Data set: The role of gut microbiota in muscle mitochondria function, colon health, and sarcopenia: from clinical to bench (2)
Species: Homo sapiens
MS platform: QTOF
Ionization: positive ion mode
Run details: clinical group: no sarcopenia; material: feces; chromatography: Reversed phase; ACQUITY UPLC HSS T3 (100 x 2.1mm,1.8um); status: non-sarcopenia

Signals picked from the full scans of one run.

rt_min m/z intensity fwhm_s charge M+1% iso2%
4.94 625.358 8.4e3 4 1 28 5
4.95 354.071 1.4e3 4 - - -
4.96 335.196 2.2e3 3 - - -
4.96 255.065 2.1e3 3 - - -
4.96 210.112 2.0e3 3 - - -
4.98 591.316 2.4e3 4 1 32 -
5.04 195.138 9.9e2 37 - - -
5.14 307.096 7.6e4 3 1 5 2
5.14 329.077 5.9e3 3 1 8 -
5.14 306.092 1.8e3 4 - - -
5.14 162.032 1.7e3 4 - - -
5.14 98.070 1.3e3 3 - - -
5.14 114.064 9.9e2 3 - - -
5.15 243.134 1.2e4 3 1 6 -
5.15 635.164 1.2e3 3 - - -
5.16 461.250 3.3e3 3 1 24 -
5.16 421.257 1.1e3 3 - - -
5.29 200.165 1.1e3 12 - - -
5.30 309.088 1.1e3 3 - - -
5.32 250.053 1.4e3 10 - - -
5.34 246.243 1.5e4 3 1 10 -
5.37 549.342 5.6e3 3 1 27 -
5.42 290.269 3.3e3 3 1 18 -
5.63 130.024 1.2e3 3 - - -
5.64 128.027 3.3e3 4 - - -
5.64 256.964 2.0e3 109 - - -
5.70 379.295 4.2e3 3 1 25 -
5.74 205.106 1.4e3 4 - - -
5.75 204.099 1.9e3 3 - - -
5.79 226.180 4.5e3 3 1 14 -
5.80 266.173 4.3e3 3 - - -
5.80 244.190 3.2e3 3 1 13 -
5.86 459.237 1.9e3 3 1 27 -
5.89 457.222 1.2e3 3 - - -
6.01 416.352 3.0e3 3 1 26 -
6.05 397.228 1.1e3 3 1 41 -
6.06 265.179 1.2e3 47 - - -
6.11 295.227 1.0e3 84 - - -
6.13 416.352 3.4e3 4 1 28 -
6.17 282.079 1.3e3 3 - - -
6.22 227.126 1.5e5 5 1 6 1
6.22 87.044 6.0e4 5 1 3 -
6.22 205.143 2.1e4 5 1 8 -
6.22 333.181 2.6e3 3 1 24 -
6.22 243.099 2.2e3 6 - - -
6.22 303.111 2.0e3 4 1 15 -
6.22 222.170 1.6e3 5 - - -
6.30 274.275 2.2e5 3 1 11 1
6.35 230.248 2.0e3 4 - - -
6.36 318.301 6.9e4 3 1 12 1
6.42 362.326 5.7e3 4 1 18 -
6.50 418.212 1.2e3 4 1 29 -
6.64 228.196 1.2e4 8 1 10 -
6.64 250.178 8.8e3 7 1 11 -
6.79 443.242 1.0e3 3 - - -
6.86 185.115 3.7e3 76 - - -
6.87 292.235 5.0e4 3 1 14 1
6.88 291.229 2.1e3 4 - - -
6.93 210.186 1.8e3 3 - - -
7.03 333.203 1.2e3 67 - - -
7.10 189.091 1.5e3 3 - - -
7.10 358.295 1.3e3 4 - - -
7.10 351.214 1.1e3 61 - - -
7.14 595.348 6.5e3 3 1 31 18
7.15 293.210 1.2e3 51 - - -
7.22 302.306 1.0e5 3 1 11 1
7.27 346.332 1.5e4 3 1 14 -
7.29 258.279 9.9e2 4 - - -
7.32 390.357 1.1e3 5 - - -
7.34 415.212 9.8e3 3 1 21 -
7.34 453.167 1.4e3 3 - - -
7.35 437.193 3.6e3 3 1 23 -
7.35 432.238 1.1e3 3 - - -
7.42 269.211 1.2e3 17 - - -
7.42 286.144 1.0e3 2 - - -
7.43 180.978 1.8e3 125 - - -
7.51 453.347 1.1e3 4 1 40 -
7.53 291.193 1.2e3 29 - - -
7.54 300.290 1.2e3 3 - - -
7.57 768.537 2.2e3 3 1 34 -
7.58 393.287 2.1e5 4 1 15 1
7.58 376.260 8.8e4 4 1 15 1
7.58 398.242 7.2e4 4 1 14 2
7.58 773.493 3.1e4 3 1 38 5
7.58 751.510 5.4e3 3 1 40 8
7.58 414.215 3.7e3 3 1 20 -
7.58 421.317 1.7e3 4 1 24 -
7.58 474.227 1.2e3 3 - - -
7.65 413.266 2.9e3 3 1 18 -
7.65 391.284 2.8e3 3 1 26 -
7.65 803.540 2.1e3 2 1 52 -
7.66 269.211 1.1e3 7 - - -
7.71 446.253 1.1e3 5 - - -
7.72 91.055 1.2e3 4 - - -
7.73 415.213 1.1e5 4 1 16 2
7.73 432.239 6.7e4 3 1 15 2
7.73 437.194 3.5e4 4 1 17 3
7.73 119.085 6.3e3 4 1 10 -
7.73 851.395 3.1e3 3 1 41 11
7.73 281.139 2.7e3 4 1 14 -
7.73 453.167 1.4e4 4 1 20 7
7.73 460.269 2.1e3 5 1 27 -
7.73 135.081 2.0e3 4 - - -
7.73 473.264 1.2e3 4 - - -
7.81 291.193 1.0e3 28 - - -
7.93 209.154 1.6e3 3 - - -
7.94 377.072 5.6e3 3 1 16 28
7.96 415.211 5.0e3 3 1 23 -
7.96 437.193 4.3e3 3 1 22 -
7.98 104.993 1.2e3 96 - - -
8.06 459.383 1.2e3 3 1 33 -
8.07 441.372 3.0e3 3 1 27 -
8.07 423.362 2.5e3 3 1 36 -
8.09 415.211 4.2e3 4 1 21 -
8.10 437.193 2.9e3 4 1 27 -
8.10 432.238 1.0e3 4 - - -
8.15 440.277 1.1e3 3 - - -
8.18 330.337 4.7e4 4 1 14 1
8.22 374.363 1.2e4 4 1 16 -
8.27 418.388 1.0e3 5 1 27 -
8.29 785.592 2.0e4 2 1 40 8
8.29 807.573 1.1e4 2 1 40 7
8.29 357.279 4.3e3 3 1 22 -
8.33 281.247 1.1e3 19 - - -
8.36 420.341 9.9e3 3 1 32 7
8.36 876.699 5.3e3 2 1 38 10
8.36 438.352 4.5e3 4 1 46 9
8.36 419.335 3.3e3 4 - - -
8.36 460.333 2.2e3 3 1 48 -
8.36 476.304 1.5e3 3 1 49 -
8.37 875.694 5.9e3 2 - - -
8.37 897.675 1.8e3 2 1 85 40
8.40 297.242 1.8e3 49 - - -
8.45 256.964 1.2e3 31 - - -
8.47 319.224 2.0e3 40 - - -
8.47 356.352 2.0e3 5 1 20 -
8.50 392.254 1.4e3 3 - - -
8.64 223.170 2.5e4 3 1 10 -
8.64 245.151 1.1e3 3 - - -
8.69 454.292 2.2e3 4 1 18 -
8.82 337.235 1.2e3 39 - - -
8.92 279.232 1.3e3 50 - - -
9.00 321.240 1.1e3 8 - - -
9.08 831.502 3.9e4 3 1 38 6
9.08 303.196 6.9e3 4 1 17 -
9.08 173.133 2.0e3 4 1 15 -
9.08 225.163 1.4e3 4 - - -
9.09 427.247 8.6e4 4 1 16 2
9.09 405.264 5.7e4 3 1 16 2
9.09 285.185 7.5e3 4 1 18 -
9.09 199.148 5.4e3 4 1 13 -
9.09 443.219 2.4e3 4 1 23 -
9.09 422.290 2.1e3 4 1 26 -
9.09 243.174 1.9e3 4 1 18 -
9.09 267.174 1.3e3 3 - - -
9.20 358.368 1.5e3 6 1 27 -
9.21 104.993 1.1e3 80 - - -
9.25 295.227 1.3e3 3 - - -
9.28 317.210 1.5e3 5 - - -
9.29 459.272 6.1e3 3 1 22 -
9.29 437.290 1.2e3 3 - - -
9.35 510.355 2.0e3 4 1 23 -
9.45 375.251 3.5e3 3 1 20 -
9.45 353.269 2.5e3 4 1 22 -
9.45 335.258 1.1e3 4 1 34 -
9.58 431.315 5.2e3 3 1 26 -
9.63 297.242 1.3e3 38 1 23 -
9.64 319.224 2.1e3 37 1 22 -
9.75 515.319 1.1e3 3 - - -
9.82 345.237 2.3e3 6 1 17 -
9.84 283.263 4.6e3 3 1 19 -
9.84 323.255 1.3e3 2 - - -
9.93 324.290 1.9e3 3 1 27 -
10.04 600.467 1.1e3 7 1 36 -
10.07 455.334 1.1e3 6 - - -
10.09 321.240 4.6e3 4 1 17 -
10.09 281.247 1.1e3 5 - - -
10.09 343.222 1.5e3 4 - - -
10.09 299.257 1.2e3 4 - - -
10.10 556.441 1.7e3 7 1 29 -
10.14 512.415 2.0e3 7 1 28 -
10.15 468.389 2.4e3 6 1 22 -
10.16 473.344 1.1e3 7 1 29 -
10.17 429.319 1.6e3 7 - - -
10.18 424.363 1.7e3 7 1 26 -
10.23 618.427 1.5e3 3 1 39 -
10.33 280.263 1.8e3 3 1 21 -
10.38 433.332 1.3e3 3 - - -
10.39 377.266 1.2e3 4 - - -
10.46 618.427 1.0e3 7 - - -
10.55 377.266 3.1e3 4 1 23 -
10.55 658.509 1.6e3 9 - - -
10.63 614.483 2.7e3 8 - - -
10.66 185.115 1.5e3 24 - - -
10.66 326.305 1.1e3 4 - - -
10.68 570.457 4.0e3 8 1 26 -
10.70 526.431 5.1e3 9 1 24 -
10.70 531.386 1.1e3 9 - - -
10.73 482.405 5.1e3 8 1 25 -
10.73 487.360 2.0e3 9 - - -
